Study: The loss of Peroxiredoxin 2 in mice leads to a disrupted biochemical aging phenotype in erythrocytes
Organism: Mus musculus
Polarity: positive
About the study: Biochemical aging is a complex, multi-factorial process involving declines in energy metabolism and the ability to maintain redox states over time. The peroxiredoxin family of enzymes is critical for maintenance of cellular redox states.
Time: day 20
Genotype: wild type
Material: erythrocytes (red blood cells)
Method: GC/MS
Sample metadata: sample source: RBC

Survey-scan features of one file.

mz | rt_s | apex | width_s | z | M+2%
83.3 | 740 | 7.4e4 | 2 | - | -
341.2 | 740 | 6.7e4 | 1 | - | -
72.1 | 741 | 8.0e4 | 4 | - | -
204.3 | 741 | 1.6e5 | 1 | - | -
217.1 | 741 | 9.0e4 | 2 | 1 | -
96.2 | 741 | 8.5e4 | 3 | - | -
205.2 | 741 | 8.6e4 | 4 | - | -
341.2 | 741 | 6.8e4 | 1 | - | -
55.1 | 741 | 6.1e4 | 3 | - | -
148.0 | 742 | 6.4e4 | 2 | - | -
68.2 | 742 | 6.9e4 | 1 | - | -
280.7 | 743 | 1.1e5 | 2 | - | -
95.9 | 744 | 9.0e4 | 2 | - | -
72.2 | 744 | 8.9e4 | 3 | - | -
193.1 | 744 | 6.2e4 | 1 | - | -
101.1 | 744 | 6.5e4 | 1 | - | -
77.9 | 744 | 1.5e5 | 2 | - | -
129.2 | 744 | 7.6e4 | 4 | - | -
146.2 | 744 | 7.2e4 | 2 | - | -
115.0 | 744 | 7.0e4 | 1 | - | -
67.2 | 744 | 6.2e4 | 1 | - | -
71.1 | 744 | 2.7e5 | 1 | - | -
90.0 | 744 | 2.0e5 | 2 | - | -
79.1 | 744 | 1.3e5 | 2 | - | -
65.2 | 744 | 1.1e5 | 1 | - | -
106.1 | 744 | 9.0e4 | 1 | - | -
300.3 | 744 | 7.6e4 | 1 | - | -
85.3 | 744 | 7.4e4 | 1 | - | -
69.9 | 744 | 7.0e4 | 2 | - | -
97.0 | 744 | 6.4e4 | 1 | - | -
120.2 | 744 | 5.9e4 | 1 | - | -
119.0 | 745 | 1.6e5 | 1 | - | -
69.1 | 745 | 1.6e5 | 1 | - | -
77.0 | 745 | 1.4e5 | 2 | - | -
117.1 | 745 | 1.0e5 | 1 | - | -
134.2 | 745 | 1.0e5 | 2 | - | -
301.3 | 745 | 8.9e4 | 2 | - | -
56.1 | 745 | 8.1e4 | 1 | - | -
89.6 | 745 | 6.6e4 | 2 | - | -
118.0 | 745 | 6.6e4 | 2 | - | -
